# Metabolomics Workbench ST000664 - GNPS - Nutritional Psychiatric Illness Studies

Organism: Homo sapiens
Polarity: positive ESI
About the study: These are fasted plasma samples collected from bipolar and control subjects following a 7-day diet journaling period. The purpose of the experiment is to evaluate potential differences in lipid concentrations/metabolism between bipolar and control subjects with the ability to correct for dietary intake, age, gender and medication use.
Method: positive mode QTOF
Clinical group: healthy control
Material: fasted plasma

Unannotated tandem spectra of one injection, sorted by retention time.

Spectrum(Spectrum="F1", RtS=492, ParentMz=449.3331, mz_values=[449.339, 428.811, 420.320, 419.809, 419.321, 419.306, 411.303, 390.982, 272.981, 264.275, 255.093, 254.094, 197.052, 196.052, 196.039, 195.048, 195.038, 162.946, 116.969, 59.064], intensity_values=[619, 89, 269, 35, 149, 35, 121, 68, 71, 56, 55, 191, 36, 36, 36, 36, 48, 44, 86, 1000])

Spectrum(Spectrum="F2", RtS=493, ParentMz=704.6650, mz_values=[704.660, 702.414, 646.613, 628.648, 628.599, 610.608, 262.257, 185.078, 184.075, 59.062], intensity_values=[1000, 5, 15, 8, 45, 6, 6, 5, 44, 110])

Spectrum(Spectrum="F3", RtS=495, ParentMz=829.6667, mz_values=[823.658, 811.680, 810.676, 776.576, 764.597, 667.645, 652.588, 649.631, 648.621, 640.592, 631.617, 630.619, 619.621, 265.270, 264.267, 185.075, 184.073], intensity_values=[287, 1000, 37, 75, 103, 44, 44, 355, 38, 78, 344, 73, 69, 63, 107, 73, 415])

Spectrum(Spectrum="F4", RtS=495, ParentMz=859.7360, mz_values=[859.731, 801.681, 184.072], intensity_values=[139, 1000, 147])

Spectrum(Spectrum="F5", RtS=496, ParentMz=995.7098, mz_values=[995.711, 801.680, 184.073], intensity_values=[212, 1000, 114])

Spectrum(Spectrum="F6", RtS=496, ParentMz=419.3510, mz_values=[419.347, 384.322, 314.994, 314.979, 299.006, 298.945, 293.180, 195.040, 167.082, 167.071, 162.950, 149.060, 149.025, 127.151, 121.060, 107.050, 99.117, 71.088], intensity_values=[839, 229, 163, 104, 58, 145, 115, 117, 54, 190, 64, 718, 365, 104, 92, 1000, 50, 106])

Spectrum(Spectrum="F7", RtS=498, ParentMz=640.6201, mz_values=[640.620, 623.558, 622.611, 605.537, 604.595, 604.531, 342.310, 341.297, 340.358, 340.292, 339.284, 338.276, 300.290, 282.278, 265.252, 264.268, 195.037], intensity_values=[1000, 29, 344, 574, 45, 25, 32, 78, 25, 49, 56, 30, 26, 39, 24, 18, 20])

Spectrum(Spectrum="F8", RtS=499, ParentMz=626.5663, mz_values=[626.571, 609.551, 591.532, 341.302, 339.290, 327.290, 313.272], intensity_values=[240, 32, 1000, 37, 175, 179, 35])

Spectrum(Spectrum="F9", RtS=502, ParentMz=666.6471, mz_values=[666.643, 649.566, 649.545, 648.623, 631.557, 630.619, 618.584, 608.592, 590.578, 524.978, 369.350, 337.275, 311.295, 300.291, 282.278, 264.262, 263.261, 262.260, 251.251, 236.234, 147.117, 59.063], intensity_values=[1000, 7, 11, 142, 83, 14, 6, 5, 19, 7, 104, 19, 43, 8, 14, 9, 7, 6, 5, 7, 5, 74])

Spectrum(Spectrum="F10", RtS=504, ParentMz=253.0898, mz_values=[253.092, 195.037, 134.979, 116.968, 59.063], intensity_values=[88, 1000, 56, 654, 439])

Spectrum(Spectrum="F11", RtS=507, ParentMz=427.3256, mz_values=[427.330, 418.318, 340.981, 295.202, 264.266, 262.985, 240.030, 232.988, 222.016, 184.075, 178.999, 162.946, 59.064], intensity_values=[1000, 243, 32, 7, 108, 21, 56, 40, 26, 12, 12, 144, 17])

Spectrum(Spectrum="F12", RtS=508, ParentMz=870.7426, mz_values=[870.750, 852.733, 813.444, 812.692, 812.610, 811.549, 810.675, 810.630, 810.155, 794.718, 794.685, 676.588, 632.632, 620.503, 580.538, 579.529, 274.108, 185.078, 184.072], intensity_values=[1000, 75, 29, 29, 966, 54, 37, 59, 29, 29, 187, 56, 87, 32, 31, 72, 30, 46, 257])

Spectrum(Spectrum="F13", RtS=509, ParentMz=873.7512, mz_values=[873.751, 815.695, 184.073], intensity_values=[145, 1000, 159])

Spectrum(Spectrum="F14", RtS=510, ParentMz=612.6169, mz_values=[595.523, 594.615, 577.516, 339.286, 313.273, 265.253, 264.268, 239.237], intensity_values=[100, 47, 1000, 560, 516, 47, 355, 37])

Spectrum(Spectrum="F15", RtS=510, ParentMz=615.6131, mz_values=[598.545, 582.113, 580.533, 579.532, 342.308, 341.304, 314.277, 313.273], intensity_values=[54, 37, 1000, 69, 207, 173, 179, 177])

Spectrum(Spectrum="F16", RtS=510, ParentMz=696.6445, mz_values=[696.646, 678.607, 636.491, 635.487, 581.536, 580.459, 579.571, 579.519, 576.472, 369.351, 342.235, 341.242, 324.229, 323.224, 314.206, 313.204, 296.196, 295.192, 100.113, 83.089], intensity_values=[1000, 21, 279, 32, 225, 22, 14, 17, 17, 25, 18, 20, 59, 72, 17, 18, 29, 46, 443, 22])

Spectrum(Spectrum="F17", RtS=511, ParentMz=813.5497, mz_values=[813.546, 795.683, 633.635, 619.527, 615.626, 265.273, 264.268, 217.018, 184.073], intensity_values=[475, 377, 129, 1000, 42, 33, 53, 635, 901])

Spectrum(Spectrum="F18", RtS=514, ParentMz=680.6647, mz_values=[680.664, 678.465, 663.452, 622.611, 621.540, 607.390, 604.601, 551.325, 495.268, 383.323, 381.297, 236.238, 59.063], intensity_values=[1000, 6, 101, 11, 6, 34, 43, 26, 20, 7, 9, 6, 161])

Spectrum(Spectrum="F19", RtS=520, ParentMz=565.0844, mz_values=[565.081, 371.055, 329.008, 310.997, 195.036], intensity_values=[78, 1000, 102, 42, 216])

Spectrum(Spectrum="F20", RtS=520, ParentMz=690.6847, mz_values=[690.678, 655.575, 632.644, 575.514, 393.334, 369.348, 184.070, 59.063], intensity_values=[1000, 16, 20, 17, 6, 30, 10, 112])

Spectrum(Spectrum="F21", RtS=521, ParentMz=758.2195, mz_values=[758.220, 503.105, 429.088, 415.037, 355.070, 341.017, 326.967, 299.059, 281.050, 267.004, 221.084, 207.033, 184.074, 147.066, 125.000], intensity_values=[1000, 127, 81, 52, 48, 54, 11, 16, 125, 10, 33, 13, 288, 12, 9])

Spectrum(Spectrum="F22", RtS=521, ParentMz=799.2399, mz_values=[799.245, 605.072, 587.063, 411.046, 217.018, 184.075], intensity_values=[250, 307, 51, 1000, 530, 31])

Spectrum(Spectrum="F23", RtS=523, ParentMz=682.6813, mz_values=[682.678, 680.453, 665.476, 665.449, 664.635, 637.633, 624.623, 619.619, 618.605, 609.423, 609.387, 606.614, 601.608, 497.261, 496.255, 265.275, 264.267, 60.065, 59.063], intensity_values=[1000, 22, 33, 41, 17, 44, 17, 155, 8, 8, 10, 14, 14, 16, 7, 27, 38, 8, 229])

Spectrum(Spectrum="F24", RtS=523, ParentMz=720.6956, mz_values=[720.692, 718.404, 662.633, 644.647, 644.628, 635.553, 605.555, 579.533, 369.349, 296.295, 278.280, 184.073, 59.063], intensity_values=[1000, 7, 10, 9, 36, 21, 8, 151, 8, 6, 7, 23, 88])

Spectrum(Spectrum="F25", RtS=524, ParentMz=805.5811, mz_values=[805.574, 746.476, 745.573, 745.511, 720.561, 633.540, 622.477, 429.245, 428.259, 341.307, 195.036, 184.073, 116.965], intensity_values=[942, 79, 61, 45, 39, 40, 64, 50, 30, 31, 1000, 68, 42])

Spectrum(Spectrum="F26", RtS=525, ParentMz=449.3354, mz_values=[419.335, 410.337, 255.109, 254.085, 253.087, 197.044, 196.038, 195.036, 116.973, 59.063], intensity_values=[159, 94, 99, 149, 74, 174, 87, 169, 59, 1000])

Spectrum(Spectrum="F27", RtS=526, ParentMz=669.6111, mz_values=[669.614, 652.580, 651.643, 634.592, 633.619, 624.629, 370.346, 319.302, 318.309, 300.289, 283.281, 282.280, 265.274, 264.271, 59.062], intensity_values=[1000, 23, 620, 62, 105, 65, 30, 20, 32, 95, 54, 30, 42, 58, 409])

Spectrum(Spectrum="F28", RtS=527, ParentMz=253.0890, mz_values=[253.090, 195.036, 134.979, 116.968, 59.063], intensity_values=[128, 1000, 59, 675, 410])

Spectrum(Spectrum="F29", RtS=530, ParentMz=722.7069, mz_values=[722.702, 705.495, 687.569, 663.539, 649.549, 647.553, 607.564, 581.516, 579.359, 370.360, 369.350, 215.182, 135.118, 59.062], intensity_values=[417, 1000, 72, 113, 98, 431, 517, 40, 132, 42, 346, 32, 32, 69])

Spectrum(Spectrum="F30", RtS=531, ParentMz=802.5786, mz_values=[802.580, 785.554, 767.546, 483.385, 427.250, 359.315, 341.305, 267.268, 185.076, 184.073], intensity_values=[201, 141, 31, 189, 1000, 717, 609, 95, 68, 679])

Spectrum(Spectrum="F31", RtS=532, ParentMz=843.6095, mz_values=[785.577, 783.587, 723.536, 649.560, 648.564, 647.553, 643.603, 218.021, 217.017, 184.074, 59.063], intensity_values=[106, 43, 155, 1000, 232, 66, 35, 158, 560, 240, 49])

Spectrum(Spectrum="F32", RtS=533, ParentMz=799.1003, mz_values=[799.108, 739.552, 605.108, 605.074, 587.055, 587.037, 411.045, 393.026, 217.018, 184.071], intensity_values=[177, 35, 56, 294, 72, 38, 1000, 46, 650, 47])

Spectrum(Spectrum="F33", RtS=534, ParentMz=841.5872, mz_values=[841.581, 647.554, 217.018, 184.073], intensity_values=[853, 1000, 546, 53])

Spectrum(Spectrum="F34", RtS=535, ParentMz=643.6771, mz_values=[626.577, 610.560, 610.374, 610.184, 609.971, 609.605, 608.565, 607.563, 606.619, 342.308, 341.304, 268.272, 267.268], intensity_values=[66, 50, 69, 94, 53, 55, 1000, 105, 51, 427, 412, 34, 39])

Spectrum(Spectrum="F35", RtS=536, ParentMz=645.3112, mz_values=[610.574, 609.571, 608.567, 344.313, 343.311, 342.309, 341.304], intensity_values=[1000, 252, 85, 47, 118, 112, 48])

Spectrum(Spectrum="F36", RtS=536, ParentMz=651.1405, mz_values=[633.635, 632.631, 615.625, 614.619, 282.278, 265.272, 264.269, 252.270], intensity_values=[571, 1000, 52, 124, 116, 130, 831, 67])

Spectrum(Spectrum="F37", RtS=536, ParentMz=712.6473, mz_values=[712.639, 694.675, 694.645, 439.337, 88.078, 70.072, 59.064], intensity_values=[1000, 157, 34, 27, 349, 18, 34])

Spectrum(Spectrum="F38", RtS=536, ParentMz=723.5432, mz_values=[723.540, 706.507, 663.518, 607.489, 397.258, 379.252, 341.237, 323.225], intensity_values=[1000, 33, 377, 20, 11, 23, 49, 237])

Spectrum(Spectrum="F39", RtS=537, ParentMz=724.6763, mz_values=[724.676, 707.500, 664.525, 663.523, 608.489, 398.261, 397.261, 380.254, 379.252, 342.236, 341.238, 324.227, 323.228, 100.113, 83.087], intensity_values=[1000, 31, 321, 23, 13, 14, 17, 23, 19, 41, 26, 84, 123, 387, 23])

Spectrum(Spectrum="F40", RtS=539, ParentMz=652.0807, mz_values=[634.639, 633.636, 615.626, 283.283, 282.280, 265.272, 264.269], intensity_values=[155, 1000, 108, 39, 47, 283, 340])

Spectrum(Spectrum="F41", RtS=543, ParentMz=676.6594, mz_values=[676.650, 658.646, 641.632, 640.638, 290.283, 264.267, 262.253], intensity_values=[569, 1000, 127, 113, 102, 88, 167])

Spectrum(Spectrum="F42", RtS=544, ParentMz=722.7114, mz_values=[722.710, 705.496, 704.686, 664.659, 646.646, 607.563, 278.282, 59.063], intensity_values=[1000, 25, 6, 9, 40, 23, 11, 111])

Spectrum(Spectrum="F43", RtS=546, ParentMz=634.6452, mz_values=[634.646, 616.638, 368.388, 284.296, 268.300, 266.284], intensity_values=[1000, 244, 66, 32, 12, 171])

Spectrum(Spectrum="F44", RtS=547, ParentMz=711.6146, mz_values=[711.619, 653.646, 648.668, 648.648, 635.650, 60.066, 59.063], intensity_values=[1000, 19, 13, 23, 19, 20, 375])

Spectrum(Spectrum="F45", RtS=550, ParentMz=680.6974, mz_values=[680.698, 663.450, 662.671, 645.562, 635.652, 622.649, 607.388, 604.632, 565.518, 551.327, 495.265, 439.206, 427.009, 383.328, 369.352, 367.333, 59.063], intensity_values=[1000, 424, 33, 54, 13, 28, 139, 18, 16, 99, 82, 22, 13, 34, 129, 22, 135])

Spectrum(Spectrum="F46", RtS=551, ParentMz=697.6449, mz_values=[680.576, 680.412, 679.676, 662.592, 661.671, 652.660, 634.644, 606.555, 582.543, 581.527, 580.535, 559.422, 514.448, 409.246, 382.320, 370.351, 369.354, 342.301, 341.308, 340.290, 339.294, 311.219, 147.115, 59.063], intensity_values=[63, 120, 326, 100, 41, 391, 159, 66, 994, 88, 225, 83, 61, 39, 43, 243, 182, 70, 110, 123, 123, 45, 44, 1000])

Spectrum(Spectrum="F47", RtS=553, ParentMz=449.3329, mz_values=[449.336, 432.334, 414.241, 344.930, 255.095, 255.004, 253.085, 197.041, 196.036, 195.038, 162.945, 59.063], intensity_values=[1000, 28, 36, 33, 50, 57, 26, 73, 31, 149, 66, 791])

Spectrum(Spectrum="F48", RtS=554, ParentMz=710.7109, mz_values=[710.709, 693.607, 692.683, 692.462, 675.611, 652.646, 647.648, 595.524, 577.518, 549.484, 523.466, 521.452, 495.440, 493.423, 467.404, 465.392, 439.378, 437.362, 411.344, 369.359, 183.177, 59.063], intensity_values=[1000, 21, 59, 19, 30, 49, 41, 35, 148, 270, 55, 281, 57, 389, 95, 305, 177, 338, 615, 27, 22, 106])

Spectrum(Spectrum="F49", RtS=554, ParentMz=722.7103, mz_values=[722.709, 705.536, 705.499, 705.426, 704.699, 687.619, 664.668, 646.641, 607.561, 581.562, 581.529, 579.532, 579.355, 563.506, 535.478, 521.457, 452.213, 423.389, 423.372, 369.349, 339.284, 278.278, 264.270, 59.063], intensity_values=[1000, 11, 81, 10, 8, 26, 22, 20, 113, 5, 11, 10, 9, 9, 6, 8, 9, 13, 7, 28, 9, 7, 14, 110])

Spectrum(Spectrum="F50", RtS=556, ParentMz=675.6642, mz_values=[675.658, 658.636, 642.284, 640.624, 638.576, 360.351], intensity_values=[104, 57, 43, 1000, 31, 369])

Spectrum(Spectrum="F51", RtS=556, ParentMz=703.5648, mz_values=[703.572, 685.546, 640.630, 615.470, 614.474, 371.099, 344.250, 343.267, 342.025, 335.223, 184.073], intensity_values=[1000, 15, 38, 15, 19, 19, 11, 18, 22, 29, 274])
